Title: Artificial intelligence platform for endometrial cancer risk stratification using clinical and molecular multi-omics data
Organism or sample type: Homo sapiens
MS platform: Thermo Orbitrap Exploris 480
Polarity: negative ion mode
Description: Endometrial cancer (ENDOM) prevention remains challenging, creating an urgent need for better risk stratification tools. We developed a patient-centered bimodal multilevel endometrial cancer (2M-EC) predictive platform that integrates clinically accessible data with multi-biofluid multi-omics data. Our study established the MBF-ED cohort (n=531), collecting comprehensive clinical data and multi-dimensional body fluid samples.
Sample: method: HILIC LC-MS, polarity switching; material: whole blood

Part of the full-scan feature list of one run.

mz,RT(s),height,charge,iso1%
388.013,423,4.8e5,-,-
338.985,423,4.7e5,-,-
170.044,423,4.4e5,-,-
353.027,424,9.4e5,-,-
762.960,425,1.6e6,-,-
736.989,425,5.5e5,-,-
769.059,425,3.7e6,1,18
279.057,425,3.6e6,1,11
127.001,425,3.4e6,-,-
293.016,425,2.2e6,-,-
577.073,425,2.1e6,-,-
875.025,425,2.0e6,1,27
171.078,425,1.3e6,-,-
563.043,425,1.2e6,-,-
645.046,425,1.2e6,-,-
659.075,425,1.0e6,-,-
189.088,425,9.1e5,-,-
242.000,425,8.1e5,-,-
399.037,425,7.5e5,-,-
481.041,425,7.5e5,-,-
818.993,425,6.4e5,-,-
684.008,425,5.6e5,-,-
687.057,426,6.5e6,1,20
211.070,426,5.6e6,-,-
285.989,426,4.5e6,1,8
793.022,426,3.0e6,1,23
711.018,426,1.9e6,1,28
539.025,426,1.7e6,-,-
457.022,426,1.7e6,-,-
237.049,426,1.7e6,-,-
957.027,426,1.6e6,1,29
375.020,426,1.5e6,-,-
533.109,426,1.5e6,-,-
808.994,426,1.2e6,-,-
621.027,426,1.2e6,-,-
271.034,426,1.1e6,-,-
555.092,426,1.0e6,-,-
1039.031,426,9.3e5,-,-
823.081,426,8.9e5,-,-
176.044,426,8.3e5,-,-
741.078,426,8.2e5,-,-
511.127,426,8.2e5,-,-
629.015,426,7.5e5,-,-
890.999,426,7.4e5,-,-
766.010,426,6.7e5,-,-
256.092,426,6.7e5,-,-
785.034,426,6.6e5,-,-
104.035,426,6.3e5,-,-
777.991,426,5.8e5,-,-
972.999,426,4.8e5,-,-
236.065,427,1.1e6,-,-
627.975,427,7.5e5,-,-
727.050,427,5.2e5,-,-
186.038,427,4.4e5,-,-
845.966,427,5.8e5,-,-
860.938,427,4.9e5,-,-
688.974,427,4.5e5,-,-
325.114,428,1.1e6,-,-
966.960,428,6.8e5,-,-
239.077,428,5.8e5,-,-
713.033,428,5.4e5,-,-
718.467,428,4.8e5,-,-
950.928,429,6.7e5,-,-
721.959,429,6.6e5,-,-
811.947,429,5.8e5,-,-
893.953,429,5.4e5,-,-
868.925,429,4.7e5,-,-
680.958,429,1.0e6,-,-
524.996,429,7.1e5,-,-
598.955,429,6.1e5,-,-
794.967,429,5.9e5,-,-
586.974,429,5.0e5,-,-
508.965,430,9.3e5,-,-
884.957,430,4.5e5,-,-
141.010,431,3.2e6,-,-
181.009,431,3.1e6,-,-
614.985,431,1.2e6,-,-
856.943,431,5.6e5,-,-
688.944,431,5.3e5,-,-
938.949,431,4.9e5,-,-
99.006,431,4.6e6,-,-
119.017,431,1.3e6,-,-
532.983,431,7.6e5,-,-
428.022,431,6.0e5,-,-
428.059,431,4.4e5,-,-
897.946,432,8.1e5,-,-
712.964,432,6.2e5,-,-
815.942,432,5.7e5,-,-
112.052,432,4.6e5,-,-
368.976,432,4.4e5,-,-
116.972,433,5.0e6,-,-
362.982,433,3.2e6,-,-
156.991,433,2.8e6,-,-
280.979,433,2.1e6,-,-
118.970,433,2.0e6,-,-
444.985,433,1.8e6,-,-
526.988,433,1.6e6,-,-
714.955,433,4.7e5,-,-
450.041,433,5.4e5,-,-
99.006,434,4.3e6,-,-
346.056,434,1.6e6,1,16
450.980,434,5.6e5,-,-
426.961,435,4.6e5,-,-
103.040,436,1.0e6,-,-
589.011,436,5.4e5,-,-
196.994,437,3.5e6,-,-
343.002,437,2.7e6,-,-
232.925,437,2.0e6,-,-
425.004,437,9.6e5,-,-
507.008,437,7.0e5,-,-
194.906,437,6.7e5,-,-
221.031,437,6.1e5,-,-
174.955,437,5.9e5,-,-
172.958,438,7.1e6,-,-
195.051,438,3.2e6,-,-
154.947,438,2.9e6,-,-
165.005,438,1.8e6,-,-
182.032,438,1.7e6,-,-
178.984,438,9.7e5,-,-
133.014,438,9.4e5,-,-
104.035,438,8.0e5,-,-
173.957,438,8.0e5,-,-
139.026,438,6.6e5,-,-
819.873,438,5.9e5,-,-
276.972,438,5.9e5,-,-
165.040,438,5.7e5,-,-
134.047,438,5.4e5,-,-
80.917,438,5.3e5,-,-
101.061,438,5.0e5,-,-
129.067,438,4.8e5,-,-
128.035,438,4.8e5,-,-
72.993,438,4.7e5,-,-
135.030,438,4.5e5,-,-
603.039,439,4.0e6,-,-
145.062,439,3.3e6,-,-
157.062,439,3.0e6,-,-
685.042,439,2.9e6,1,20
279.233,439,2.2e6,-,-
116.929,439,2.1e6,-,-
120.012,439,1.3e6,-,-
537.009,439,1.0e6,-,-
215.033,439,8.9e5,-,-
127.051,439,8.0e5,-,-
791.005,439,6.8e5,-,-
101.024,439,6.6e5,-,-
275.014,439,5.3e5,-,-
701.015,439,5.3e5,-,-
873.008,439,5.1e5,-,-
755.385,439,4.6e5,-,-
308.099,439,4.5e5,-,-
315.041,439,7.3e6,-,-
597.022,439,6.3e6,1,26
175.072,439,4.2e6,-,-
679.025,439,3.2e6,-,-
737.047,439,2.1e6,-,-
455.006,439,1.5e6,-,-
283.264,439,1.1e6,-,-
731.031,440,5.6e6,-,-
354.021,440,5.5e6,-,-
373.003,440,4.3e6,-,-
448.989,440,2.8e6,-,-
725.013,441,7.6e6,-,-
343.029,441,6.0e6,-,-
671.102,441,5.9e6,-,-
355.005,441,3.6e6,-,-
340.523,441,4.5e6,-,-
88.040,441,4.2e6,-,-
223.070,441,2.4e6,-,-
1039.086,441,2.3e6,-,-
145.098,442,3.0e6,-,-
143.083,443,4.0e6,-,-
332.039,443,2.5e6,-,-
979.157,443,7.9e6,1,43
311.019,443,7.9e6,-,-
171.077,443,7.4e6,-,-
913.210,443,7.1e6,-,-
329.532,443,5.4e6,-,-
697.017,443,5.3e6,-,-
285.041,443,5.1e6,-,-
72.770,443,5.1e6,-,-
71.457,443,4.3e6,-,-
290.827,443,3.3e6,-,-
301.035,443,3.3e6,-,-
267.029,443,3.2e6,-,-
211.070,443,2.4e6,-,-
1017.104,444,4.8e6,-,-
719.001,444,2.8e6,-,-
75.673,444,1.8e6,-,-
201.088,445,7.5e6,-,-
189.088,445,7.5e6,-,-
73.230,445,2.2e6,-,-
1033.070,445,7.8e6,1,55
216.071,445,3.6e6,-,-
1055.053,445,3.2e6,-,-
505.040,446,4.9e6,-,-
688.070,446,4.0e6,-,-
214.003,446,3.8e6,-,-
355.004,446,3.3e6,-,-
366.986,447,6.5e6,-,-
173.009,447,6.2e6,-,-
